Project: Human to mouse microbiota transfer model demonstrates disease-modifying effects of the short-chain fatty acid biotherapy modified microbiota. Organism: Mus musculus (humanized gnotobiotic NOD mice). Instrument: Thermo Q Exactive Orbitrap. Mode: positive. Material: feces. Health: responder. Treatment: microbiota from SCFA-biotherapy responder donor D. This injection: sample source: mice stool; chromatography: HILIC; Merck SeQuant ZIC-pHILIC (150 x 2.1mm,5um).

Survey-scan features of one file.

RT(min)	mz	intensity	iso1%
4.99	639.3248	1.1e7	38
5.01	556.2993	8.9e6	37
5.04	373.2336	1.3e7	19
5.07	231.1708	1.1e7	13
5.07	351.1550	7.4e6	-
5.08	613.2828	1.9e7	32
5.08	297.1443	1.1e7	16
5.08	369.1651	6.5e6	23
5.16	355.1868	6.8e6	-
5.17	349.1520	1.4e7	18
5.20	295.1656	6.0e6	-
5.25	311.1603	7.4e6	-
5.26	210.1130	6.5e6	-
5.26	400.1390	5.7e6	24
5.29	269.1751	1.1e7	-
5.54	457.3682	1.6e7	38
5.54	441.3732	1.6e7	-
5.57	211.1334	9.8e6	-
5.81	491.3736	5.7e6	-
5.81	455.3525	5.7e6	-
5.91	473.3631	6.2e6	-
5.97	426.3219	1.2e7	-
5.97	253.0710	7.0e6	14
6.05	271.0606	1.3e8	16
6.05	272.1130	8.4e6	-
6.08	231.1707	7.5e6	-
6.10	114.0915	1.4e7	7
6.10	297.1438	9.8e6	14
6.10	400.1392	8.7e6	21
6.11	239.1394	5.6e6	-
6.13	238.0715	1.3e7	15
6.14	219.0868	1.1e7	10
6.14	309.0870	8.0e6	27
6.14	254.1502	7.0e6	13
6.14	235.1080	7.0e6	-
6.16	255.0655	2.4e8	16
6.16	127.0390	5.6e6	-
6.17	271.0815	1.4e8	13
6.20	288.1082	3.7e7	-
6.26	100.0758	8.1e7	7
6.28	212.0953	9.4e6	-
6.40	293.0635	2.2e7	13
6.41	227.1029	6.7e6	13
6.44	312.1078	6.9e6	17
7.15	123.0555	3.8e7	-
7.43	271.0608	5.4e7	-
7.43	340.7617	6.8e6	-
7.49	426.3222	2.2e7	24
7.51	630.2986	8.2e6	37
7.54	340.2601	1.8e7	12
7.56	255.0657	1.7e8	17
7.56	453.3444	1.4e8	28
7.56	470.3712	3.1e7	25
7.56	475.3265	6.8e6	33
7.56	387.2496	6.7e6	22
7.56	520.3390	5.7e6	26
7.57	679.5121	7.5e7	45
7.57	227.1760	3.8e7	13
7.57	496.3408	1.5e7	26
7.57	696.5390	1.2e7	40
7.57	400.1396	7.2e6	25
7.59	613.2829	5.0e7	32
7.59	225.1238	8.2e6	-
7.60	271.0818	1.4e8	13
7.60	288.1084	4.8e7	13
7.60	454.2946	2.4e7	25
7.60	302.3058	1.5e7	19
7.60	235.1082	9.0e6	14
7.62	440.2780	3.8e7	21
7.62	344.2800	2.7e7	20
7.62	312.1081	1.4e7	-
7.62	288.2903	1.3e7	20
7.62	236.0925	1.1e7	-
7.62	382.1491	1.1e7	17
7.62	310.1473	8.1e6	-
7.62	426.2623	7.7e6	-
7.62	316.2851	7.3e6	23
7.62	294.0977	6.5e6	-
7.62	322.1419	6.3e6	-
7.62	342.1541	6.1e6	-
7.62	127.0390	5.9e6	-
7.63	123.0556	8.5e7	7
7.63	160.0973	3.4e7	10
7.63	303.1342	2.7e7	20
7.63	235.1194	2.4e7	8
7.63	593.3341	1.5e7	39
7.63	240.1236	1.3e7	8
7.63	533.3272	1.1e7	36
7.63	591.3175	9.6e6	35
7.63	127.0504	6.9e6	-
7.63	154.0979	6.8e6	-
7.63	260.1286	6.4e6	-
7.63	281.1500	6.0e6	-
7.65	309.0875	1.9e7	22
7.65	246.1706	1.8e7	14
7.65	226.1080	1.0e7	-
7.66	349.1524	1.1e7	18
7.68	273.0975	5.2e7	13
7.68	203.1396	2.5e7	10
7.69	211.1336	1.3e7	14
7.69	334.1648	1.3e7	-
7.69	200.0924	9.5e6	-
7.69	193.1230	7.2e6	-
7.71	271.0607	1.7e7	19
7.71	218.0931	1.2e7	13
7.72	283.1083	1.2e7	26
7.72	233.1501	7.4e6	-
7.74	174.1494	1.6e7	11
7.74	238.1192	8.6e6	-
7.74	186.0767	7.7e6	-
7.74	308.1727	6.9e6	-
7.75	116.0708	2.3e7	6
7.75	255.1458	1.6e7	14
7.75	196.0975	1.2e7	12
7.75	180.0660	9.9e6	14
7.75	285.1442	8.8e6	-
7.77	222.0879	1.6e7	12
7.77	158.0816	1.5e7	8
7.77	229.1551	9.7e6	13
7.78	199.1084	1.1e7	-
7.78	311.1606	7.4e6	-
7.80	251.1031	8.0e6	-
7.81	140.0822	1.1e7	9
7.84	224.1034	2.4e7	11
7.84	258.1091	1.3e7	-
7.86	170.0928	1.1e7	-
7.86	151.0618	8.6e6	-
7.86	206.0930	7.6e6	-
7.90	236.1035	8.0e6	-
7.90	450.1611	6.8e6	21
7.92	256.1299	7.6e6	15
7.93	124.0396	2.4e8	7
7.93	253.1186	6.8e6	-
7.95	351.1685	5.7e6	-
7.96	241.0713	1.5e7	10
7.98	238.1079	6.0e6	-
7.99	196.0645	9.6e6	-
8.01	230.1028	5.4e7	11
8.02	243.1344	7.0e7	13
8.02	189.0875	1.3e7	-
8.02	111.0441	6.2e6	-
8.04	206.0818	2.2e7	10
8.07	192.0660	2.5e8	11
8.07	146.0603	9.2e7	10
8.07	174.0554	2.2e7	11
8.07	214.0480	2.2e7	12
8.07	189.1239	7.7e6	-
8.08	418.1614	6.2e6	24
8.10	212.1037	2.8e7	-
8.10	213.1238	6.6e6	15
8.11	186.1243	3.8e7	8
8.11	239.1393	5.9e6	24
8.13	615.4041	1.5e7	38
8.13	377.1712	6.3e6	29
8.14	219.1344	1.4e7	-
8.14	150.0917	8.0e6	11
8.16	248.0922	7.9e6	-
8.16	313.1391	6.3e6	-
8.19	227.1031	4.4e7	-
8.19	185.0927	1.2e7	11
8.21	250.1078	1.1e7	13
8.24	198.0767	9.7e6	8
8.25	254.1027	1.3e7	-
8.25	224.0923	6.6e6	-
8.27	178.0902	1.0e8	-
8.28	133.0974	3.5e7	7
8.31	179.0938	7.7e6	-
8.33	218.1028	1.3e7	-
8.34	244.1186	1.1e7	-
8.34	128.0821	7.3e6	-
8.37	181.1076	6.4e6	-
8.37	145.0863	6.3e6	-
8.39	219.0870	5.9e6	-
8.42	170.0817	1.4e7	-
8.42	297.1446	1.3e7	-
8.42	228.0877	6.7e6	-
8.43	283.1412	9.8e6	-
8.48	336.1560	1.4e7	20
8.54	256.0823	7.9e6	10
8.54	260.1611	7.5e6	16
8.55	234.0990	1.5e7	9
8.55	192.0885	1.4e7	8
8.55	152.0710	5.7e6	-
8.57	238.0717	1.9e7	-
8.58	116.0708	5.4e7	5
8.60	248.1137	9.0e6	11
8.62	264.1346	8.7e6	12
8.62	250.1189	7.9e6	12
8.62	246.1454	6.6e6	11
8.63	190.0505	2.0e7	11
8.63	245.0596	1.2e7	11
8.65	256.1182	7.7e6	-
8.65	375.1921	7.3e6	-
8.66	270.0967	6.4e6	-
8.71	160.1337	6.2e7	-
8.71	220.1185	3.4e7	11
8.71	242.1141	1.2e7	13
8.71	204.1237	1.0e7	-
8.72	286.1409	1.3e7	-
8.72	319.1292	1.0e7	-
8.72	214.1193	6.2e6	-
8.72	175.0831	5.8e6	-
8.75	251.1020	7.5e6	-
8.75	161.1370	5.7e6	-
8.77	229.1188	7.8e7	10
8.81	126.0552	1.1e7	8
8.83	172.0973	2.1e7	9
8.87	222.1163	3.6e7	12
8.92	257.1135	1.4e7	-
8.92	285.1567	1.0e7	-
8.92	227.1396	7.3e6	12
8.92	215.1395	6.2e6	-
8.93	306.1452	1.4e7	17
9.00	196.0975	1.4e7	-
9.03	260.0922	5.9e6	-
9.04	230.1502	8.5e6	-
9.06	230.0486	9.2e6	11
9.06	130.1593	6.5e6	-
9.07	269.1250	1.2e7	-
9.13	264.0983	2.0e7	14
9.13	308.1973	7.1e6	17
9.13	258.1453	6.7e6	-
9.16	226.1289	6.6e6	-
9.18	180.1024	1.2e8	11
9.19	232.1185	5.6e6	-
9.21	214.1081	1.1e7	-
9.22	231.0846	2.0e7	8
9.24	209.1037	1.1e7	-
9.24	254.1391	7.7e6	-
9.24	171.0770	6.2e6	-
9.24	197.0927	6.2e6	-
9.28	238.1190	1.7e7	-
9.28	188.0923	1.1e7	-
9.28	269.1131	9.4e6	-
9.30	616.1875	8.7e6	30
9.31	136.0621	1.5e7	11
9.31	154.0866	6.5e6	-
9.33	215.1032	1.3e8	10
9.33	237.0852	1.5e7	-
9.33	240.0983	1.3e7	12
9.33	271.1290	1.3e7	10
9.35	137.0461	1.5e8	6
9.35	268.1181	1.0e7	-
9.35	275.0755	1.0e7	-
9.36	253.0936	1.4e7	-
9.36	176.0923	8.8e6	-
9.36	373.2337	7.1e6	-
9.36	158.0816	6.5e6	-
9.41	156.0659	7.2e6	10
9.42	278.0891	8.8e6	-
9.44	273.1450	2.9e7	12
9.45	187.0719	1.4e7	-
9.45	215.0673	6.6e6	-
9.45	295.1277	5.7e6	-
9.47	146.0815	2.0e7	6
9.48	325.1516	8.0e6	17
9.51	215.1393	7.3e6	-
9.53	258.1089	1.6e7	15
9.53	216.1348	6.0e6	-
9.54	166.0728	3.6e7	6
9.54	229.1552	2.4e7	11
9.54	281.1500	9.8e6	18
9.54	112.0395	6.6e6	-
9.59	114.0664	8.0e6	-
9.60	213.1239	7.5e6	11
9.63	141.0662	6.1e7	6
9.63	206.1029	3.2e7	8
9.65	158.1180	1.6e7	8
9.65	294.1816	8.6e6	19
9.66	256.0821	2.4e7	-
9.66	144.0659	7.4e6	-
9.68	200.1036	1.6e7	9
9.69	258.1337	9.3e6	-
9.69	247.1084	8.0e6	-
9.74	190.1079	1.7e7	8
9.74	239.1143	9.2e6	-
9.77	174.0766	1.2e7	11
9.77	143.0819	8.8e6	-
9.78	271.1408	8.8e7	13
9.78	154.0978	8.6e6	-
9.80	174.1130	1.1e7	-
9.80	260.0670	5.7e6	16
9.86	154.0868	6.8e6	-
9.88	217.1188	1.1e7	-
9.88	158.0927	8.0e6	-
9.89	166.0867	3.3e8	10
9.89	120.0810	9.0e7	8
9.89	392.1819	6.6e6	21
9.94	176.1140	1.7e7	-
9.97	186.0879	1.5e7	-
9.97	242.1028	1.3e7	-
9.98	255.1344	2.7e7	20
9.98	233.1501	1.2e7	12
10.00	369.1659	1.9e7	22
10.00	237.1240	1.0e7	18
10.00	190.0982	5.7e6	-
10.03	267.1344	4.5e7	13
10.03	200.0924	2.1e7	10
10.03	406.1499	9.1e6	24
10.10	226.0389	6.9e6	-
10.15	259.1292	3.4e7	12
10.15	334.0925	7.6e6	-
10.15	281.1116	6.6e6	-
10.16	184.0973	6.1e6	11
10.18	137.0461	1.1e8	6
10.19	226.1076	1.6e7	-
10.19	204.0553	5.6e6	-
10.21	307.1322	6.0e6	-
10.24	112.0507	1.2e8	4
10.24	455.1893	1.9e7	25
10.25	228.0982	5.4e7	10
10.25	284.1363	1.0e7	-
10.27	198.0879	2.8e7	9
10.27	196.0976	8.5e6	13
10.34	174.0224	3.8e7	8
10.34	244.1182	1.2e7	-
10.36	255.1456	1.2e7	-
10.38	144.1022	1.3e7	9
10.42	319.1395	1.6e7	17
10.44	160.0741	2.8e7	19
10.45	140.0709	5.8e7	8
10.45	272.1129	1.3e7	11
10.47	287.1238	1.1e7	-
10.48	299.1238	7.9e6	-
10.50	204.1236	7.7e6	-
10.50	467.2512	6.4e6	32
10.51	132.1021	1.3e8	6
10.51	315.1667	6.7e7	14
10.51	192.1388	9.4e6	-
10.53	335.1815	5.3e7	-
10.53	210.0876	1.4e7	12
10.53	342.1987	9.2e6	17
10.54	139.1193	2.1e7	-
10.54	86.0965	7.6e6	-
10.56	254.1139	4.4e7	12
10.56	204.1071	8.5e6	-
10.57	186.0766	1.1e8	9
10.57	366.1661	1.4e7	17
10.57	342.1393	1.2e7	13
10.57	336.1849	8.9e6	17
10.57	130.0500	7.5e6	-
10.59	204.0870	1.1e9	9
10.59	226.0690	2.0e8	9
10.59	429.1484	3.1e7	18
10.59	168.0659	1.8e7	-
10.59	228.0507	1.2e7	11
10.59	262.1290	1.2e7	-
10.59	213.0776	7.0e6	-
10.62	194.0853	1.3e7	8
10.63	234.0989	2.8e7	11
10.63	141.0661	1.2e7	-
10.68	343.1621	1.2e7	14
10.69	227.1395	6.3e6	20
10.69	232.1186	5.9e6	-
10.72	159.0768	1.1e7	-
10.72	261.0951	1.0e7	-
10.72	217.0978	7.7e6	-
10.72	162.0764	7.0e6	-
10.75	144.0659	8.2e6	-
10.77	182.0817	6.8e7	12
10.78	163.0587	1.2e7	-
10.80	290.1240	6.9e6	-
10.81	208.0609	6.2e8	11
10.81	230.0429	9.5e7	13
10.81	437.0963	1.4e7	22
10.81	244.1295	5.7e6	-
10.83	162.0554	1.2e8	-
10.83	190.0504	3.2e7	-
10.83	261.1447	7.5e6	-
10.83	167.0820	6.0e6	-
10.84	137.0461	9.1e7	6
10.84	230.1138	2.2e7	12
10.87	269.0885	6.5e7	11
10.87	130.0865	3.6e7	8
10.89	291.0705	2.2e7	12
10.89	218.1028	1.2e7	13
10.89	453.2353	7.3e6	-
10.89	255.1341	5.7e6	-
10.91	152.0571	3.7e7	6
10.91	182.0930	1.8e7	9
10.92	268.1046	3.3e7	-
10.94	307.1407	3.1e7	13
10.94	274.1405	1.3e7	12
10.94	198.0768	1.3e7	-
10.94	339.1547	7.3e6	-
10.94	217.1186	5.6e6	-
10.95	301.1513	2.6e7	14
10.95	295.1422	6.1e6	-
11.03	132.1022	4.9e7	7
11.03	288.1079	1.3e7	16
11.03	261.1087	6.3e6	-
11.04	118.0865	1.2e8	6
11.04	139.1194	1.2e7	-
11.04	375.1923	5.8e6	21
11.06	258.1090	7.2e6	13
11.06	216.0871	7.0e6	-
11.09	278.0890	6.2e6	-
11.10	303.1552	8.2e6	14
11.12	161.0925	3.2e7	7
11.13	173.0926	1.4e7	10
